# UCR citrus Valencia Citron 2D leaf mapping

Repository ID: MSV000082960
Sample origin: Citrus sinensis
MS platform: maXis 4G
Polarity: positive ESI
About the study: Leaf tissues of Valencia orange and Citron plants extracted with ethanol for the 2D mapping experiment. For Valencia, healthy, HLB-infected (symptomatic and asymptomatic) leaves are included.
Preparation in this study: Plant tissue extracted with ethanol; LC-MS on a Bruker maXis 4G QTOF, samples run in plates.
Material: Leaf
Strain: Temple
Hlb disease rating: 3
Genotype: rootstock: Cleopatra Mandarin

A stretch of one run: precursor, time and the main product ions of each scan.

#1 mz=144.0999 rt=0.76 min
83.020 <5>; 84.959 <10>; 102.971 <9>; 121.966 <4>; 125.988 <4>;
132.972 <3>; 133.977 <4>; 134.068 <4>; 144.100 <100>

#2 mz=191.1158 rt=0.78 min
115.052 <6>; 121.964 <5>; 124.076 <2>; 125.988 <7>; 129.013 <2>;
131.047 <6>; 134.094 <3>; 136.929 <3>; 144.077 <3>; 144.979 <3>;
148.054 <2>; 148.075 <23>; 149.079 <4>; 151.987 <3>; 159.066 <7>;
160.075 <100>; 161.076 <2>; 162.016 <4>; 167.982 <2>; 169.013 <4>;
191.116 <29>

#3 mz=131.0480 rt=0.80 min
80.991 <8>; 84.086 <14>; 86.098 <10>; 98.003 <19>; 103.052 <100>;
117.000 <6>; 127.012 <15>; 131.047 <82>

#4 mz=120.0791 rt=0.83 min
78.980 <2>; 84.959 <3>; 93.071 <2>; 96.989 <3>; 97.015 <2>;
120.080 <100>

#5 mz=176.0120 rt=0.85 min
87.042 <32>; 106.957 <31>; 106.993 <36>; 116.976 <35>; 119.013 <37>;
123.955 <23>; 131.040 <37>; 134.082 <52>; 134.936 <27>; 136.074 <35>;
147.041 <38>; 150.017 <100>; 152.017 <23>; 156.953 <30>; 158.925 <28>;
166.039 <35>; 167.002 <33>; 169.950 <26>; 170.963 <28>; 176.012 <28>

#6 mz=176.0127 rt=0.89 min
91.054 <30>; 125.002 <100>; 131.070 <45>; 133.943 <50>; 135.112 <29>;
138.987 <38>; 141.142 <25>; 148.993 <38>; 151.936 <46>; 157.084 <41>;
158.003 <41>; 168.922 <39>; 170.965 <43>; 176.011 <77>

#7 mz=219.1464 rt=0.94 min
84.959 <26>; 105.030 <9>; 115.056 <10>; 116.974 <14>; 117.048 <13>;
132.081 <8>; 132.106 <14>; 136.071 <7>; 155.086 <10>; 159.072 <9>;
160.042 <15>; 160.073 <100>; 161.078 <52>; 162.006 <8>; 169.032 <8>;
174.116 <13>; 176.929 <10>; 196.983 <12>; 200.999 <8>; 204.064 <12>;
206.048 <15>; 208.096 <10>; 215.012 <8>; 216.987 <15>; 219.146 <49>

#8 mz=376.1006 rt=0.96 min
118.086 <8>; 119.038 <8>; 124.031 <9>; 136.028 <13>; 136.060 <100>;
137.068 <10>; 185.020 <7>; 191.047 <7>; 194.980 <9>; 197.031 <7>;
197.125 <8>; 198.072 <9>; 198.965 <7>; 215.029 <8>; 216.033 <9>;
240.870 <7>; 240.907 <11>; 245.030 <9>; 246.058 <7>; 250.054 <7>;
270.937 <7>; 308.900 <6>; 314.880 <7>; 315.840 <7>; 323.083 <6>;
327.883 <8>; 335.866 <11>; 338.412 <10>; 339.869 <9>; 343.116 <7>;
346.988 <7>; 349.727 <12>; 359.056 <6>; 359.082 <7>; 360.887 <7>;
376.099 <41>

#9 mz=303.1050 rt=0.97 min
129.099 <5>; 141.047 <5>; 149.056 <4>; 164.082 <4>; 169.083 <4>;
181.088 <5>; 183.067 <3>; 183.093 <3>; 189.046 <4>; 194.093 <5>;
196.073 <4>; 200.094 <5>; 203.136 <3>; 211.097 <5>; 215.032 <4>;
226.073 <4>; 229.053 <6>; 241.064 <5>; 242.926 <4>; 250.950 <4>;
251.041 <3>; 256.957 <4>; 259.096 <16>; 260.934 <4>; 263.856 <3>;
263.909 <7>; 266.027 <6>; 269.927 <4>; 281.056 <8>; 285.081 <4>;
291.035 <3>; 291.882 <3>; 294.925 <3>; 301.029 <6>; 301.082 <5>;
303.104 <100>

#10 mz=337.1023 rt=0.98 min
120.082 <64>; 137.055 <57>; 174.020 <52>; 177.061 <61>; 187.998 <66>;
191.057 <43>; 196.957 <41>; 234.983 <32>; 248.053 <57>; 256.911 <52>;
259.895 <57>; 263.136 <52>; 267.981 <61>; 280.012 <66>; 283.001 <61>;
291.107 <43>; 292.032 <41>; 292.999 <50>; 294.916 <59>; 312.922 <100>;
317.986 <45>; 318.024 <48>; 320.871 <32>; 321.043 <77>; 322.054 <48>;
334.360 <34>; 335.026 <39>; 335.065 <32>; 335.122 <34>; 335.223 <34>

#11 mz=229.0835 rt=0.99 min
109.025 <1>; 111.115 <2>; 119.051 <2>; 120.049 <1>; 139.055 <2>;
142.070 <1>; 149.054 <2>; 152.054 <2>; 156.063 <2>; 159.971 <4>;
163.936 <2>; 170.047 <1>; 171.062 <1>; 173.059 <1>; 175.038 <11>;
176.040 <2>; 178.050 <1>; 181.951 <3>; 186.065 <1>; 187.043 <2>;
187.075 <1>; 196.015 <2>; 198.045 <2>; 201.055 <3>; 201.098 <2>;
204.954 <2>; 208.048 <2>; 210.065 <2>; 210.155 <1>; 212.075 <3>;
213.052 <4>; 214.057 <5>; 215.063 <2>; 216.074 <2>; 219.076 <2>;
229.085 <100>

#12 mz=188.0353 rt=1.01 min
86.092 <6>; 111.981 <3>; 118.941 <4>; 129.106 <8>; 135.944 <8>;
137.021 <8>; 140.014 <8>; 141.960 <6>; 143.987 <6>; 145.943 <6>;
158.029 <4>; 158.974 <6>; 159.970 <6>; 160.073 <9>; 163.939 <12>;
163.999 <6>; 166.990 <11>; 168.929 <6>; 172.023 <4>; 174.958 <7>;
179.024 <6>; 181.950 <25>; 184.124 <6>; 185.042 <14>; 188.038 <100>

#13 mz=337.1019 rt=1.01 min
120.073 <5>; 132.050 <10>; 132.948 <5>; 148.030 <7>; 177.093 <6>;
194.996 <6>; 204.974 <6>; 216.073 <5>; 219.022 <5>; 223.030 <8>;
238.245 <9>; 247.039 <4>; 258.011 <6>; 258.895 <5>; 266.065 <4>;
267.036 <4>; 269.985 <7>; 272.927 <6>; 281.067 <8>; 290.888 <4>;
291.066 <7>; 291.891 <4>; 300.090 <4>; 304.104 <6>; 308.890 <4>;
310.964 <5>; 312.918 <6>; 316.067 <5>; 316.873 <4>; 317.894 <9>;
318.190 <5>; 325.063 <4>; 327.043 <7>; 334.000 <4>; 335.086 <9>;
337.104 <100>

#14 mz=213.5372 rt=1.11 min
84.084 <43>; 84.958 <29>; 95.010 <39>; 98.975 <45>; 112.084 <29>;
114.970 <23>; 116.074 <37>; 116.985 <35>; 125.981 <55>; 128.050 <29>;
129.103 <28>; 133.964 <40>; 134.975 <34>; 143.996 <100>; 146.060 <72>;
147.060 <34>; 150.065 <30>; 155.974 <20>; 158.998 <19>; 162.004 <90>;
168.077 <55>; 172.076 <28>; 184.079 <28>; 184.970 <36>; 188.983 <23>;
191.130 <30>; 195.122 <24>

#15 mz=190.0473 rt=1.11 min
85.023 <6>; 95.089 <9>; 125.983 <13>; 128.048 <20>; 134.054 <4>;
138.980 <6>; 141.012 <7>; 146.059 <100>; 147.063 <28>; 148.041 <7>;
155.011 <9>; 158.989 <5>; 162.008 <5>; 167.961 <4>; 167.977 <8>;
173.100 <5>; 174.094 <4>; 184.006 <5>

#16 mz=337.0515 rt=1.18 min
110.068 <11>; 128.041 <15>; 132.958 <9>; 137.061 <10>; 142.082 <11>;
147.038 <10>; 152.110 <8>; 167.072 <10>; 174.023 <10>; 176.062 <14>;
182.019 <9>; 191.044 <11>; 197.045 <14>; 217.978 <8>; 219.004 <9>;
223.028 <10>; 229.092 <10>; 250.075 <14>; 252.103 <11>; 255.093 <8>;
257.084 <9>; 260.040 <12>; 272.028 <10>; 284.095 <11>; 289.918 <12>;
299.891 <10>; 304.045 <16>; 309.077 <9>; 313.882 <9>; 317.119 <23>;
318.099 <8>; 319.109 <12>; 323.109 <9>; 335.059 <9>; 335.092 <9>;
337.052 <100>

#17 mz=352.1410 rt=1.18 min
85.029 <21>; 86.985 <8>; 105.000 <8>; 110.971 <8>; 136.071 <10>;
139.039 <8>; 142.070 <9>; 144.104 <8>; 147.026 <8>; 148.095 <8>;
149.077 <9>; 171.068 <25>; 172.067 <11>; 175.073 <9>; 176.056 <10>;
182.993 <10>; 185.065 <8>; 192.038 <20>; 199.076 <9>; 218.052 <8>;
230.083 <9>; 233.097 <9>; 247.052 <10>; 265.082 <9>; 266.954 <9>;
269.000 <10>; 270.883 <11>; 289.069 <10>; 304.077 <9>; 317.146 <15>;
320.884 <10>; 334.965 <10>; 335.168 <15>; 346.021 <11>; 350.196 <18>;
352.142 <100>

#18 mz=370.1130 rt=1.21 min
104.054 <5>; 120.014 <5>; 147.042 <9>; 153.041 <5>; 160.079 <6>;
170.064 <5>; 190.106 <6>; 192.989 <5>; 193.038 <31>; 206.990 <13>;
208.058 <100>; 209.035 <5>; 209.065 <6>; 209.985 <5>; 212.924 <4>;
225.003 <10>; 225.071 <5>; 227.990 <12>; 243.015 <9>; 245.094 <6>;
245.991 <6>; 261.023 <11>; 266.034 <5>; 279.037 <5>; 283.070 <4>;
287.027 <7>; 292.096 <7>; 315.101 <6>; 315.919 <6>; 336.113 <5>;
340.985 <10>; 345.986 <7>; 351.114 <6>; 352.907 <5>; 364.001 <9>;
370.112 <95>

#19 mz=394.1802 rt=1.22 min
97.028 <10>; 105.031 <10>; 120.980 <11>; 132.139 <12>; 133.049 <15>;
156.070 <11>; 170.997 <10>; 176.113 <10>; 177.053 <15>; 177.132 <13>;
199.033 <11>; 199.094 <10>; 217.145 <11>; 230.057 <13>; 234.070 <22>;
234.993 <15>; 245.006 <10>; 248.118 <10>; 290.129 <19>; 297.099 <11>;
303.048 <12>; 307.101 <11>; 308.094 <11>; 308.144 <78>; 312.043 <11>;
330.133 <13>; 336.011 <11>; 340.229 <19>; 350.373 <11>; 356.049 <10>;
357.207 <10>; 365.025 <13>; 370.825 <13>; 392.090 <10>; 392.171 <10>;
394.182 <100>

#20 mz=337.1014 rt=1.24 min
85.026 <10>; 86.097 <9>; 134.990 <11>; 135.039 <8>; 137.059 <9>;
139.092 <13>; 147.042 <59>; 148.049 <7>; 148.070 <10>; 155.103 <7>;
160.058 <16>; 173.118 <8>; 175.979 <8>; 178.130 <11>; 179.051 <12>;
183.059 <7>; 188.054 <11>; 189.063 <10>; 197.084 <9>; 199.059 <11>;
205.097 <11>; 221.017 <7>; 246.063 <11>; 248.935 <8>; 264.080 <10>;
269.154 <11>; 270.104 <9>; 285.036 <12>; 302.029 <9>; 306.127 <8>;
317.073 <7>; 318.030 <9>; 319.138 <7>; 324.061 <13>; 334.043 <9>;
337.098 <100>

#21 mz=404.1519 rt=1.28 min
110.973 <7>; 124.076 <9>; 127.029 <7>; 135.119 <8>; 146.059 <12>;
147.041 <14>; 148.092 <7>; 154.015 <7>; 159.090 <7>; 173.051 <10>;
175.141 <8>; 177.059 <8>; 182.077 <10>; 189.071 <10>; 189.123 <7>;
198.019 <7>; 207.072 <8>; 223.054 <8>; 227.041 <14>; 232.018 <7>;
258.038 <8>; 259.923 <8>; 260.007 <7>; 297.051 <8>; 306.162 <7>;
306.930 <8>; 308.993 <8>; 310.165 <10>; 311.051 <7>; 316.125 <13>;
325.053 <7>; 350.027 <9>; 353.137 <7>; 354.717 <8>; 402.135 <14>;
404.155 <100>

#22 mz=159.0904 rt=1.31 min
95.085 <23>; 101.057 <6>; 106.992 <16>; 112.112 <21>; 115.051 <7>;
116.977 <7>; 117.034 <7>; 117.057 <5>; 123.082 <6>; 125.002 <22>;
130.063 <11>; 131.025 <9>; 131.071 <5>; 132.043 <6>; 132.087 <11>;
135.948 <5>; 141.091 <7>; 141.951 <8>; 141.988 <6>; 142.071 <9>;
143.073 <6>; 148.015 <6>; 152.989 <5>; 159.091 <100>

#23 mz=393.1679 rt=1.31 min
85.028 <4>; 127.031 <2>; 144.096 <2>; 147.041 <4>; 147.067 <3>;
149.028 <2>; 149.074 <2>; 171.061 <5>; 175.060 <11>; 188.069 <4>;
189.075 <10>; 190.084 <9>; 195.128 <2>; 203.095 <3>; 205.092 <5>;
206.098 <3>; 216.098 <8>; 234.111 <100>; 235.013 <2>; 235.115 <10>;
293.101 <2>; 301.922 <2>; 317.063 <2>; 342.197 <2>; 377.112 <3>;
391.138 <4>; 393.167 <25>

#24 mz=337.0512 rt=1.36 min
91.041 <4>; 116.070 <5>; 127.042 <3>; 128.070 <4>; 136.070 <9>;
139.008 <4>; 139.049 <4>; 141.090 <3>; 147.038 <3>; 157.125 <3>;
158.058 <6>; 176.071 <9>; 179.063 <3>; 182.080 <3>; 182.980 <3>;
185.136 <4>; 187.088 <3>; 196.144 <3>; 202.082 <6>; 203.051 <3>;
204.042 <4>; 221.130 <3>; 231.091 <3>; 233.030 <3>; 234.059 <3>;
254.147 <4>; 272.095 <5>; 277.064 <3>; 295.038 <3>; 295.201 <3>;
306.677 <3>; 311.214 <7>; 319.043 <6>; 325.237 <5>; 335.221 <3>;
337.050 <100>

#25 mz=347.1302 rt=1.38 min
84.043 <6>; 105.015 <5>; 127.029 <9>; 133.063 <6>; 139.001 <6>;
147.041 <11>; 148.043 <10>; 149.048 <5>; 166.048 <19>; 176.066 <5>;
183.056 <6>; 185.043 <12>; 185.082 <15>; 189.034 <5>; 201.007 <7>;
203.052 <7>; 218.032 <6>; 227.051 <5>; 230.092 <18>; 231.096 <8>;
272.091 <6>; 273.049 <5>; 281.057 <5>; 301.085 <9>; 301.126 <14>;
306.129 <7>; 311.076 <18>; 314.134 <12>; 319.049 <5>; 328.138 <6>;
332.163 <5>; 336.103 <6>; 338.166 <7>; 345.118 <7>; 345.155 <20>;
347.130 <100>

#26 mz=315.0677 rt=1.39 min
95.049 <8>; 101.025 <5>; 105.032 <100>; 123.042 <13>; 127.033 <4>;
129.015 <4>; 130.046 <5>; 130.078 <6>; 139.021 <4>; 142.084 <5>;
147.041 <4>; 148.999 <5>; 149.059 <14>; 150.064 <6>; 152.070 <11>;
157.080 <5>; 159.118 <5>; 163.065 <5>; 171.150 <9>; 190.161 <4>;
193.037 <5>; 195.990 <4>; 207.043 <5>; 209.028 <5>; 215.012 <6>;
221.045 <5>; 232.062 <5>; 234.084 <5>; 249.055 <5>; 257.076 <4>;
271.127 <5>; 279.052 <10>; 293.098 <8>; 297.063 <7>; 313.162 <4>;
313.186 <5>

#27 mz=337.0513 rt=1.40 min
105.030 <4>; 110.073 <1>; 119.047 <2>; 122.027 <1>; 125.062 <1>;
130.098 <2>; 145.080 <2>; 147.043 <67>; 147.101 <2>; 148.047 <4>;
148.986 <1>; 156.069 <2>; 160.116 <1>; 173.084 <2>; 187.099 <2>;
191.043 <2>; 209.078 <1>; 215.002 <1>; 216.054 <2>; 238.025 <2>;
250.023 <2>; 250.045 <1>; 257.042 <2>; 261.032 <1>; 268.093 <1>;
285.023 <2>; 291.015 <2>; 292.016 <1>; 294.918 <2>; 304.084 <2>;
313.080 <1>; 319.045 <3>; 330.007 <1>; 332.735 <2>; 335.118 <2>;
337.051 <100>

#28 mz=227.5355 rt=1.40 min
86.054 <16>; 86.094 <20>; 98.973 <16>; 105.030 <29>; 112.057 <20>;
112.123 <14>; 116.067 <30>; 119.051 <17>; 121.025 <18>; 127.028 <19>;
128.061 <20>; 131.048 <17>; 138.947 <24>; 140.987 <15>; 145.929 <14>;
147.042 <100>; 156.983 <22>; 170.067 <17>; 173.030 <17>; 173.091 <14>;
175.041 <26>; 177.032 <17>; 184.970 <52>; 185.093 <13>; 187.043 <17>;
188.043 <15>; 191.078 <14>; 195.095 <17>; 199.038 <14>; 200.049 <32>;
201.046 <16>; 201.088 <20>; 202.977 <12>; 207.979 <30>; 209.062 <24>;
215.057 <20>

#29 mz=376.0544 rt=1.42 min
119.050 <8>; 120.010 <2>; 147.043 <100>; 147.076 <2>; 148.046 <8>;
172.043 <2>; 233.028 <13>; 342.225 <2>; 360.234 <3>; 374.089 <7>

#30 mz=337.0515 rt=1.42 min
80.054 <6>; 105.032 <5>; 107.017 <5>; 110.074 <4>; 119.042 <8>;
128.016 <4>; 131.074 <5>; 138.958 <4>; 141.095 <4>; 145.054 <6>;
147.042 <49>; 153.091 <5>; 176.059 <3>; 176.083 <4>; 189.050 <3>;
194.047 <4>; 199.089 <4>; 210.041 <8>; 250.113 <8>; 256.937 <5>;
264.024 <4>; 264.082 <4>; 277.119 <3>; 281.056 <7>; 288.997 <5>;
289.118 <4>; 296.089 <6>; 307.082 <4>; 315.067 <6>; 315.140 <6>;
319.057 <7>; 328.100 <4>; 332.863 <4>; 335.118 <3>; 335.200 <7>;
337.050 <100>

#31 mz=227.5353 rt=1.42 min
81.068 <21>; 105.035 <22>; 115.054 <22>; 122.092 <20>; 123.056 <28>;
128.063 <50>; 131.047 <39>; 133.099 <22>; 135.946 <30>; 138.124 <23>;
139.100 <39>; 139.120 <100>; 139.961 <25>; 140.126 <21>; 144.057 <19>;
147.042 <97>; 151.070 <21>; 158.068 <21>; 168.027 <39>; 175.035 <63>;
177.115 <18>; 183.114 <21>; 184.045 <23>; 184.941 <17>; 184.967 <73>;
186.059 <17>; 186.953 <20>; 187.037 <18>; 187.068 <25>; 194.062 <37>;
201.053 <19>; 209.118 <20>; 211.077 <32>; 216.022 <24>; 216.039 <32>;
224.986 <28>

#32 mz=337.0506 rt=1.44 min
105.037 <20>; 120.058 <22>; 131.029 <14>; 136.080 <18>; 143.072 <20>;
147.043 <58>; 170.965 <16>; 175.031 <15>; 177.053 <15>; 183.072 <26>;
187.150 <18>; 191.171 <19>; 194.058 <15>; 213.060 <20>; 225.056 <16>;
228.100 <15>; 239.157 <16>; 246.078 <15>; 250.032 <22>; 271.100 <16>;
273.184 <20>; 287.156 <15>; 291.032 <20>; 293.098 <16>; 302.986 <19>;
304.147 <18>; 312.936 <17>; 314.138 <15>; 314.873 <15>; 317.222 <16>;
319.048 <18>; 319.067 <21>; 321.097 <15>; 335.128 <23>; 335.189 <15>;
337.055 <100>

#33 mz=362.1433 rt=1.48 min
85.024 <5>; 87.042 <2>; 91.051 <3>; 97.028 <4>; 102.006 <4>;
107.084 <3>; 112.051 <4>; 130.052 <3>; 137.059 <18>; 138.065 <3>;
145.050 <3>; 146.039 <2>; 147.042 <5>; 163.063 <3>; 165.053 <100>;
165.133 <4>; 166.056 <10>; 172.124 <4>; 177.054 <4>; 177.118 <3>;
185.131 <4>; 186.132 <3>; 193.026 <3>; 201.034 <3>; 205.037 <3>;
207.097 <4>; 237.107 <3>; 270.072 <3>; 274.058 <6>; 301.055 <3>;
320.878 <3>; 325.085 <2>; 343.045 <3>; 344.053 <3>; 351.765 <3>;
360.231 <5>

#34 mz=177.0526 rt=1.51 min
89.036 <6>; 117.023 <9>; 131.005 <4>; 132.001 <4>; 136.930 <6>;
137.987 <9>; 145.026 <39>; 146.030 <7>; 148.081 <5>; 150.010 <7>;
158.002 <14>; 161.133 <6>; 175.029 <8>; 177.054 <100>

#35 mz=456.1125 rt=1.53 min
119.042 <3>; 147.042 <27>; 157.101 <3>; 160.073 <5>; 163.036 <7>;
173.085 <3>; 177.053 <9>; 178.059 <4>; 189.072 <6>; 193.035 <22>;
193.074 <4>; 194.034 <3>; 203.046 <3>; 208.030 <5>; 208.059 <100>;
209.061 <12>; 218.078 <9>; 219.078 <5>; 219.979 <3>; 230.114 <12>;
236.982 <4>; 272.126 <5>; 290.136 <6>; 291.057 <4>; 291.142 <20>;
292.146 <4>; 293.114 <4>; 315.663 <3>; 321.154 <3>; 325.102 <4>;
326.071 <3>; 370.115 <5>; 453.195 <27>; 454.108 <4>; 454.192 <11>;
456.114 <3>

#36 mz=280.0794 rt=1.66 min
85.027 <25>; 97.026 <30>; 110.975 <33>; 116.987 <18>; 121.064 <30>;
124.991 <19>; 129.100 <36>; 131.042 <28>; 133.027 <23>; 141.052 <22>;
143.002 <22>; 147.041 <64>; 151.073 <41>; 152.966 <30>; 157.095 <22>;
164.045 <20>; 169.929 <20>; 177.127 <18>; 185.090 <30>; 187.943 <21>;
193.047 <100>; 194.050 <43>; 219.011 <24>; 219.167 <23>; 235.060 <33>;
237.023 <37>; 244.026 <23>; 261.050 <24>; 263.005 <19>; 269.999 <32>;
278.064 <21>

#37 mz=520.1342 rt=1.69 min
85.028 <5>; 129.051 <3>; 133.028 <2>; 178.025 <6>; 193.048 <100>;
194.051 <10>; 195.055 <4>; 201.008 <2>; 209.046 <3>; 215.028 <10>;
237.027 <3>; 270.058 <3>; 279.064 <3>; 293.048 <2>; 321.029 <3>;
331.099 <7>; 355.101 <26>; 356.105 <3>; 411.059 <5>; 501.161 <7>;
520.135 <53>

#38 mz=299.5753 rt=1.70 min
83.046 <8>; 84.053 <8>; 124.988 <10>; 134.968 <7>; 136.987 <7>;
142.963 <9>; 145.960 <7>; 149.012 <8>; 155.112 <7>; 163.039 <7>;
177.054 <11>; 177.082 <8>; 178.030 <8>; 185.131 <8>; 192.962 <7>;
193.049 <100>; 193.970 <10>; 201.006 <9>; 202.009 <10>; 203.030 <8>;
205.047 <9>; 206.032 <7>; 219.016 <7>; 251.992 <8>; 258.072 <13>;
259.051 <9>; 267.970 <12>; 270.003 <12>; 273.792 <12>; 279.062 <92>;
280.059 <16>; 283.233 <11>; 285.022 <10>; 286.015 <8>; 288.069 <35>;
297.071 <7>

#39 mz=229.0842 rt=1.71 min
91.049 <5>; 112.993 <4>; 114.060 <4>; 123.040 <8>; 127.030 <7>;
130.056 <4>; 131.024 <5>; 131.049 <4>; 137.130 <3>; 155.058 <5>;
158.009 <4>; 159.002 <5>; 163.938 <4>; 164.065 <4>; 165.054 <4>;
167.042 <5>; 167.065 <5>; 170.079 <4>; 171.040 <3>; 172.034 <4>;
175.041 <6>; 185.057 <8>; 185.097 <14>; 186.997 <5>; 187.037 <8>;
198.062 <4>; 201.046 <6>; 202.007 <5>; 202.982 <4>; 203.117 <3>;
212.060 <4>; 213.059 <7>; 214.037 <4>; 214.060 <8>; 217.173 <5>;
229.086 <100>

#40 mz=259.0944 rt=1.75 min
86.096 <6>; 93.046 <3>; 97.030 <4>; 116.982 <4>; 129.103 <6>;
137.091 <4>; 145.021 <3>; 151.026 <4>; 171.035 <3>; 177.009 <6>;
177.050 <19>; 181.050 <5>; 189.054 <7>; 189.161 <6>; 197.051 <3>;
198.066 <4>; 201.052 <6>; 205.047 <4>; 210.105 <3>; 211.983 <4>;
216.070 <3>; 217.048 <7>; 219.011 <3>; 219.099 <8>; 226.073 <3>;
227.114 <3>; 229.046 <37>; 229.093 <4>; 231.072 <3>; 236.057 <3>;
237.094 <4>; 239.958 <3>; 243.065 <6>; 246.114 <4>; 252.949 <3>;
259.094 <100>
